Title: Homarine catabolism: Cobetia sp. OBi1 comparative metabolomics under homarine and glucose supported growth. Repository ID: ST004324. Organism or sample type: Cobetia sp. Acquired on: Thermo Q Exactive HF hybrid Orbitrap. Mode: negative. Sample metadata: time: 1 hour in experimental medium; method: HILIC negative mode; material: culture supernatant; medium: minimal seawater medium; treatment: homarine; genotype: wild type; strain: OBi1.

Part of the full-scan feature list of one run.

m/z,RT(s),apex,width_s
96.959,5,1.1e6,13
61.987,6,2.3e7,13
106.040,6,6.2e6,4
80.964,6,3.3e6,21
107.035,6,2.4e6,3
83.024,6,2.3e6,3
109.040,6,2.0e6,3
91.029,6,1.4e6,3
145.051,6,1.2e6,3
132.056,6,1.1e6,3
65.013,6,9.8e5,3
68.013,6,9.5e5,3
148.051,6,7.8e5,3
136.051,6,7.6e5,3
85.028,6,7.3e5,21
92.024,6,7.0e5,3
131.035,6,6.5e5,4
130.040,6,6.2e5,3
163.062,6,6.0e5,3
105.045,6,6.0e5,3
82.029,6,5.7e5,5
120.056,6,5.7e5,4
134.035,6,5.5e5,3
98.024,6,5.4e5,5
121.051,6,4.9e5,3
95.024,6,4.7e5,3
72.992,6,4.6e5,4
171.067,6,4.4e5,3
118.040,6,4.4e5,3
110.035,6,4.4e5,3
85.999,7,4.8e6,9
146.965,7,1.4e6,5
209.949,8,2.4e6,6
156.012,13,1.7e7,254
248.974,13,1.0e7,92
135.944,13,2.0e6,87
116.928,13,1.4e6,9
75.008,13,6.1e5,232
73.028,13,5.4e5,42
158.008,16,7.3e5,68
116.928,28,1.4e6,26
194.906,35,6.3e5,75
109.040,37,5.0e5,9
106.040,41,2.4e6,4
83.024,41,9.5e5,4
109.040,41,5.9e5,4
107.035,41,5.6e5,4
237.125,42,4.4e5,77
116.928,44,1.2e6,45
61.987,45,4.8e6,13
80.964,55,1.2e6,12
61.987,56,4.5e6,6
106.040,61,2.6e6,7
107.035,61,7.2e5,5
61.987,66,4.6e6,11
311.169,66,5.7e5,127
96.976,66,4.7e5,57
106.040,70,3.6e6,4
83.024,70,1.1e6,5
107.035,70,7.6e5,4
109.040,70,7.0e5,5
82.040,70,4.8e5,5
132.056,70,4.4e5,5
106.040,76,4.5e6,4
107.035,76,9.9e5,4
109.040,76,5.8e5,4
132.056,76,5.2e5,4
61.987,81,4.2e6,7
172.957,81,9.1e5,56
281.119,88,9.7e5,8
293.176,88,6.5e5,9
326.086,89,1.9e6,9
106.040,91,2.6e6,4
107.035,91,5.8e5,6
237.129,92,6.2e6,8
281.151,92,9.9e5,8
269.083,92,6.7e5,10
253.087,94,1.6e7,6
209.097,95,2.0e6,10
171.139,95,8.7e5,9
251.108,95,8.6e5,6
298.055,96,8.6e6,6
157.123,96,7.2e6,6
61.996,96,1.1e6,245
61.001,96,4.4e5,18
227.038,97,9.2e6,6
62.996,97,8.3e6,258
267.067,97,2.0e6,6
221.082,97,1.5e6,6
165.055,97,8.9e5,6
194.082,97,5.6e5,9
339.200,97,4.7e5,22
61.987,98,4.7e6,23
283.265,98,2.3e6,288
141.000,98,1.9e6,10
177.092,98,1.8e6,7
212.876,98,1.1e6,10
211.278,98,9.7e5,10
212.075,99,8.8e8,11
173.118,99,3.1e6,6
95.979,99,8.2e5,116
148.112,99,7.3e5,9
135.035,99,4.6e5,9
203.108,99,4.6e5,7
143.107,99,1.2e7,6
213.023,99,2.5e6,7
253.051,99,2.0e6,6
210.041,100,4.8e6,6
212.132,100,5.9e5,7
179.034,100,4.4e5,5
226.054,101,1.6e6,9
106.040,101,1.5e6,8
83.024,101,1.1e6,7
153.037,101,6.9e5,5
185.118,101,6.4e5,12
256.237,101,5.6e5,134
92.049,101,4.5e5,13
241.018,102,3.9e6,7
198.059,102,6.9e5,9
287.039,102,5.0e5,11
163.076,102,5.0e5,6
228.070,103,2.8e6,10
215.002,103,2.2e6,7
135.944,103,1.8e6,16
207.081,104,2.1e6,6
129.091,106,1.2e7,6
225.056,106,2.2e6,7
181.991,107,8.8e6,6
145.086,107,5.2e5,6
61.987,108,4.1e6,6
232.968,108,9.0e5,7
185.027,108,5.9e5,6
83.024,109,1.0e6,13
227.002,109,7.1e5,9
207.012,110,1.1e6,5
200.986,111,4.4e5,8
182.155,111,3.0e6,11
149.060,111,1.3e6,7
171.102,111,1.2e6,18
243.034,112,1.1e6,7
61.987,113,3.7e6,8
139.021,113,8.9e5,6
215.002,115,3.5e6,7
187.133,115,4.8e5,9
269.083,115,4.6e5,13
199.007,116,1.9e8,6
165.055,116,6.2e6,6
399.022,116,1.7e6,5
193.050,116,1.3e6,6
298.933,116,5.7e5,5
155.988,116,4.9e5,6
457.076,116,4.7e5,7
61.995,117,1.1e7,257
135.944,117,1.6e6,11
80.964,117,1.3e6,73
137.024,117,8.5e5,6
93.034,117,7.6e5,8
115.075,118,8.9e7,6
183.102,118,1.2e6,7
135.044,118,9.6e5,9
237.077,118,5.3e5,8
435.017,119,5.8e5,9
180.033,119,5.2e5,7
159.102,120,5.1e5,7
479.007,121,2.4e6,9
138.019,121,1.5e6,7
211.007,121,6.4e5,6
239.002,121,5.5e5,6
171.012,121,5.2e5,5
149.076,121,6.9e5,8
106.040,122,7.6e6,4
107.035,122,1.3e6,5
132.056,122,8.4e5,4
131.071,122,6.6e5,6
91.029,122,6.6e5,4
120.056,122,5.3e5,3
109.040,122,5.3e5,5
184.991,124,4.8e7,8
135.944,125,1.5e6,35
214.145,125,5.8e5,6
157.086,126,7.0e5,15
213.023,126,6.4e5,6
173.118,127,6.2e5,9
486.000,128,4.6e5,10
169.086,130,7.7e5,6
158.008,130,6.9e5,185
61.987,131,4.0e6,13
185.082,131,6.0e5,7
256.029,131,4.5e5,21
101.060,133,1.4e7,4
137.076,133,2.8e6,4
167.087,133,1.3e6,6
171.066,133,7.5e5,5
237.124,133,6.8e5,10
91.021,133,5.9e5,5
159.102,134,1.8e6,4
143.071,134,1.1e6,5
156.996,134,9.0e5,5
136.070,134,7.9e5,4
200.129,134,7.9e5,4
